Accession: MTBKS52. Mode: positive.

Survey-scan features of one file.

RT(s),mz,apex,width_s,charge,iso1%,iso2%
1018,672.628,4.1e1,9,-,-,-
1018,587.523,3.2e1,6,-,-,-
1018,656.605,3.1e1,6,-,-,-
1018,563.532,3.0e1,5,-,-,-
1018,642.597,2.9e1,6,-,-,-
1018,542.557,2.7e1,21,-,-,-
1018,695.731,1.5e1,4,-,-,-
1018,326.871,1.3e1,5,-,-,-
1018,664.662,5.6e1,15,-,-,-
1018,588.549,3.7e1,7,-,-,-
1018,508.481,3.1e1,9,-,-,-
1018,512.514,2.9e1,5,-,-,-
1018,517.444,2.2e1,4,-,-,-
1018,558.484,2.0e1,4,-,-,-
1018,217.109,1.8e1,5,-,-,-
1019,552.542,6.1e1,8,-,-,-
1019,676.661,4.7e1,3,-,-,-
1019,675.650,3.8e1,2,-,-,-
1019,583.589,3.2e1,4,-,-,-
1019,605.885,1.4e1,8,-,-,-
1019,660.644,4.8e1,6,-,-,-
1019,574.530,4.2e1,8,-,-,-
1019,498.493,2.4e1,6,-,-,-
1019,549.517,2.3e1,4,-,-,-
1019,605.898,1.6e1,6,-,-,-
1020,636.644,6.1e1,3,-,-,-
1020,660.632,5.4e1,16,-,-,-
1020,575.518,3.5e1,5,-,-,-
1020,589.541,3.4e1,18,-,-,-
1020,570.590,2.6e1,5,-,-,-
1020,663.524,2.9e1,5,-,-,-
1021,704.209,4.7e1,2,-,-,-
1021,626.657,2.3e1,5,-,-,-
1021,703.683,1.8e1,5,-,-,-
1021,102.091,1.8e1,3,-,-,-
1021,573.505,2.4e1,2,-,-,-
1021,685.630,2.0e1,6,-,-,-
1022,175.148,4.7e1,5,-,-,-
1022,268.265,4.4e1,4,-,-,-
1022,534.488,2.9e1,4,-,-,-
1022,240.232,5.7e1,3,-,-,-
1022,593.409,5.2e1,6,-,-,-
1022,304.305,3.8e1,2,-,-,-
1022,249.175,2.8e1,5,-,-,-
1022,629.563,2.7e1,5,-,-,-
1022,221.179,2.5e1,3,-,-,-
1022,822.548,1.9e1,5,-,-,-
1022,639.665,1.9e1,3,-,-,-
1023,282.279,4.9e1,3,-,-,-
1023,193.160,4.9e1,4,-,-,-
1023,240.228,4.4e1,4,-,-,-
1023,198.187,3.3e1,3,-,-,-
1023,600.537,2.9e1,4,-,-,-
1023,593.393,5.3e1,6,-,-,-
1023,599.525,2.7e1,3,-,-,-
1023,571.483,2.7e1,4,-,-,-
1023,654.581,2.1e1,4,-,-,-
1023,547.476,2.0e1,4,-,-,-
1023,581.478,1.9e1,4,-,-,-
1023,518.451,1.4e1,5,-,-,-
1024,531.376,2.8e1,4,-,-,-
1024,584.611,2.3e1,5,-,-,-
1024,326.876,2.1e1,4,-,-,-
1024,536.511,5.1e1,11,-,-,-
1024,665.687,2.7e1,4,-,-,-
1025,574.526,3.9e1,7,-,-,-
1025,587.526,2.8e1,4,-,-,-
1025,508.474,2.4e1,5,-,-,-
1025,391.285,2.3e1,3,-,-,-
1025,622.439,1.9e1,5,-,-,-
1025,577.544,5.5e1,5,-,-,-
1025,651.657,4.1e1,5,-,-,-
1025,689.671,3.4e1,8,-,-,-
1026,595.593,5.3e1,5,-,-,-
1026,688.663,4.5e1,11,-,-,-
1026,657.598,4.2e1,10,-,-,-
1026,627.559,3.8e1,2,-,-,-
1026,560.509,3.6e1,9,-,-,-
1026,553.552,3.2e1,7,-,-,-
1026,631.587,5.6e1,11,-,-,-
1026,602.564,5.5e1,7,-,-,-
1026,609.612,5.5e1,5,-,-,-
1026,716.690,3.5e1,13,-,-,-
1026,659.618,3.3e1,10,-,-,-
1026,494.469,2.2e1,6,-,-,-
1026,501.856,1.3e1,5,-,-,-
1027,859.604,4.4e1,10,-,-,-
1027,649.633,4.1e1,5,-,-,-
1027,182.190,3.6e1,26,-,-,-
1027,575.410,3.2e1,4,-,-,-
1027,304.977,3.1e1,12,-,-,-
1027,421.329,2.5e1,3,-,-,-
1027,507.471,2.1e1,4,-,-,-
1027,544.477,1.4e1,5,-,-,-
1027,543.471,1.4e1,4,-,-,-
1027,635.628,5.7e1,11,-,-,-
1027,540.542,5.6e1,25,-,-,-
1027,420.321,4.9e1,7,-,-,-
1027,615.548,4.2e1,15,-,-,-
1027,539.526,3.6e1,6,-,-,-
